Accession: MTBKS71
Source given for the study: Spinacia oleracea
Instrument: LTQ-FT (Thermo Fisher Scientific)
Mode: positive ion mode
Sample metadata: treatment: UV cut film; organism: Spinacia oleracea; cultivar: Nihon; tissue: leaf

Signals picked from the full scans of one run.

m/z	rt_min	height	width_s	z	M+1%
368.566	37.60	8.9e3	14	-	-
382.030	37.60	8.2e3	40	-	-
426.262	37.60	7.5e3	8	-	-
615.405	37.63	2.9e4	14	1	37
691.060	37.63	2.1e4	25	-	-
691.049	37.72	1.6e4	21	-	-
789.766	37.72	1.2e4	24	-	-
807.382	37.75	2.0e4	31	1	48
551.854	37.75	1.3e4	255	-	-
350.117	37.78	2.6e4	43	-	-
309.998	37.82	1.5e4	65	1	22
425.282	37.82	8.0e3	21	-	-
394.915	37.82	8.0e3	8	-	-
425.290	37.82	7.5e3	10	-	-
541.614	37.88	8.9e3	41	3	63
368.568	37.88	7.8e3	60	-	-
552.848	37.91	1.6e4	33	-	-
921.401	37.91	1.1e4	51	-	-
614.277	37.97	2.0e4	49	-	-
1382.092	37.97	1.0e4	29	-	-
253.086	37.97	9.0e3	29	-	-
460.718	37.97	8.7e3	17	-	-
951.550	38.03	2.3e4	8	1	57
691.077	38.03	1.5e4	20	-	-
789.802	38.03	1.3e4	22	-	-
236.182	38.03	8.7e3	12	-	-
552.858	38.06	1.6e4	33	-	-
394.903	38.06	1.1e4	27	-	-
1141.661	38.06	1.0e4	184	-	-
394.885	38.08	8.8e3	22	-	-
502.588	38.11	1.1e4	28	-	-
789.791	38.14	1.2e4	17	-	-
309.998	38.17	1.7e4	16	-	-
308.001	38.17	1.7e4	38	-	-
1431.119	38.17	1.4e4	15	1	84
1431.788	38.17	1.4e4	24	-	-
403.139	38.17	8.4e3	11	-	-
1431.453	38.21	1.7e4	19	1	61
691.036	38.21	1.4e4	17	-	-
614.255	38.21	1.4e4	16	-	-
552.831	38.21	1.2e4	18	-	-
789.752	38.21	9.3e3	15	-	-
502.574	38.21	9.0e3	11	-	-
394.881	38.21	8.8e3	11	-	-
425.257	38.21	8.0e3	18	-	-
921.369	38.21	7.7e3	11	-	-
460.695	38.21	7.5e3	18	-	-
1073.840	38.24	2.9e4	23	1	38
1074.342	38.24	1.8e4	23	-	-
1073.341	38.24	9.0e3	11	-	-
378.030	38.24	8.2e3	17	-	-
1085.836	38.24	7.4e3	23	2	90
1073.590	38.27	2.3e4	24	2	134
789.765	38.27	1.3e4	15	-	-
469.354	38.30	2.6e4	106	-	-
541.617	38.30	9.9e3	49	-	-
394.888	38.30	8.0e3	21	-	-
435.251	38.34	2.9e4	41	-	-
691.079	38.34	2.1e4	14	-	-
552.864	38.34	1.7e4	14	-	-
394.910	38.34	1.4e4	10	-	-
502.606	38.34	1.2e4	15	-	-
381.036	38.34	1.2e4	108	-	-
425.284	38.34	1.1e4	19	-	-
460.722	38.34	9.9e3	23	-	-
368.579	38.34	8.0e3	27	-	-
1105.705	38.37	1.3e4	12	-	-
921.430	38.37	1.1e4	14	-	-
502.613	38.37	7.4e3	17	-	-
309.998	38.40	1.5e4	19	-	-
470.358	38.40	8.4e3	59	-	-
661.381	38.40	7.5e3	12	-	-
696.418	38.43	1.7e4	10	1	24
382.030	38.46	8.7e3	71	-	-
378.030	38.46	7.7e3	19	-	-
608.286	38.50	1.0e4	13	-	-
691.094	38.53	1.4e4	13	-	-
614.307	38.53	1.4e4	23	-	-
789.820	38.53	1.1e4	23	-	-
394.916	38.53	9.9e3	10	-	-
691.061	38.59	1.9e4	21	-	-
552.854	38.59	1.7e4	19	-	-
425.275	38.59	1.2e4	23	-	-
394.898	38.59	1.2e4	21	-	-
1382.080	38.59	1.1e4	12	-	-
309.998	38.66	1.5e4	40	-	-
1105.699	38.72	1.0e4	19	-	-
921.423	38.75	9.1e3	36	-	-
691.088	38.79	2.0e4	10	-	-
764.533	38.79	1.5e4	96	-	-
394.909	38.79	1.3e4	23	-	-
502.611	38.79	1.3e4	17	-	-
425.290	38.79	1.2e4	8	-	-
460.726	38.79	1.0e4	41	-	-
368.583	38.79	9.4e3	6	-	-
236.184	38.82	2.3e4	36	1	14
622.275	38.82	1.2e4	103	-	-
1112.086	38.85	8.2e3	8	-	-
423.275	38.88	1.3e4	15	-	-
253.086	38.88	9.8e3	40	-	-
452.278	38.88	9.8e3	11	-	-
691.075	38.92	1.7e4	28	-	-
789.796	38.92	1.5e4	26	-	-
747.506	38.95	2.9e4	164	-	-
308.001	38.95	1.7e4	38	-	-
520.268	38.98	1.3e4	13	-	-
425.274	38.98	1.0e4	9	-	-
378.030	38.98	7.6e3	40	-	-
490.294	39.01	8.1e3	9	-	-
1126.603	39.04	1.3e4	9	1	56
691.043	39.04	1.1e4	12	-	-
614.264	39.04	9.9e3	15	-	-
502.589	39.04	8.4e3	20	-	-
748.509	39.07	1.4e4	161	-	-
552.846	39.07	1.1e4	24	-	-
788.605	39.07	8.6e3	11	-	-
789.752	39.07	7.8e3	7	-	-
809.397	39.09	1.5e4	39	-	-
425.274	39.12	8.4e3	13	-	-
614.287	39.16	1.6e4	22	-	-
729.495	39.16	1.3e4	116	-	-
394.903	39.16	1.2e4	38	-	-
1105.692	39.16	1.0e4	13	-	-
517.338	39.16	8.5e3	8	1	30
368.576	39.16	8.4e3	66	-	-
460.714	39.19	8.5e3	13	-	-
541.282	39.22	2.5e4	51	-	-
366.337	39.22	1.8e4	8	-	-
789.825	39.25	9.3e3	8	-	-
614.321	39.25	8.6e3	17	-	-
614.311	39.25	7.7e3	19	-	-
811.390	39.25	7.7e3	79	-	-
552.860	39.28	1.5e4	20	-	-
394.903	39.28	9.3e3	9	-	-
309.998	39.32	1.8e4	20	1	17
614.277	39.35	1.9e4	39	-	-
552.850	39.35	1.5e4	24	-	-
921.406	39.35	1.2e4	41	-	-
502.595	39.35	1.2e4	45	-	-
460.708	39.35	9.8e3	17	-	-
585.328	39.38	2.8e4	11	1	34
1111.584	39.38	1.7e4	11	2	96
1222.700	39.38	1.5e4	9	1	85
620.349	39.38	7.8e3	9	-	-
1211.616	39.41	2.0e4	13	1	64
625.321	39.41	1.5e4	11	1	36
394.891	39.41	1.3e4	19	-	-
641.295	39.41	1.1e4	13	-	-
673.392	39.41	7.9e3	9	-	-
741.391	39.41	7.8e3	9	3	138
1050.315	39.44	1.3e4	41	-	-
1399.414	39.44	1.1e4	19	-	-
394.894	39.44	1.0e4	17	-	-
1105.675	39.47	1.2e4	43	-	-
368.566	39.47	7.7e3	19	-	-
1049.814	39.50	2.1e4	26	-	-
1050.065	39.50	1.8e4	35	-	-
614.265	39.50	1.8e4	13	-	-
552.842	39.50	1.6e4	17	-	-
789.763	39.50	1.6e4	6	-	-
502.583	39.50	1.2e4	17	-	-
425.265	39.50	1.1e4	15	-	-
460.703	39.50	9.4e3	17	-	-
621.272	39.53	2.4e4	139	-	-
502.601	39.53	1.2e4	34	-	-
425.278	39.53	1.2e4	34	-	-
460.717	39.53	1.1e4	34	-	-
539.596	39.53	8.6e3	12	-	-
765.536	39.53	8.4e3	24	-	-
470.358	39.53	8.2e3	16	-	-
1399.751	39.56	8.4e3	40	-	-
1049.310	39.56	8.0e3	26	-	-
394.918	39.59	1.1e4	13	-	-
378.030	39.59	7.4e3	30	-	-
1399.082	39.63	8.9e3	20	1	67
350.117	39.66	2.2e4	24	-	-
394.912	39.66	1.3e4	14	-	-
502.612	39.66	1.2e4	7	-	-
368.579	39.69	7.9e3	14	-	-
378.030	39.69	7.4e3	8	-	-
1382.123	39.71	1.4e4	39	-	-
921.435	39.71	1.3e4	37	-	-
460.728	39.71	1.2e4	31	-	-
607.266	39.71	7.9e3	92	-	-
614.299	39.74	2.2e4	33	-	-
691.083	39.74	2.2e4	43	-	-
309.998	39.74	2.0e4	13	-	-
552.871	39.74	1.8e4	27	-	-
308.001	39.74	1.7e4	30	-	-
425.289	39.74	1.4e4	21	-	-
502.612	39.74	1.4e4	28	-	-
1105.714	39.74	1.3e4	41	-	-
368.585	39.74	9.2e3	13	-	-
236.184	39.77	2.7e4	29	-	-
1102.321	39.77	1.9e4	13	-	-
1035.645	39.77	1.7e4	8	1	56
921.425	39.77	1.2e4	18	-	-
812.420	39.77	1.0e4	99	-	-
1126.603	39.79	2.9e4	13	1	71
995.613	39.79	2.5e4	9	1	77
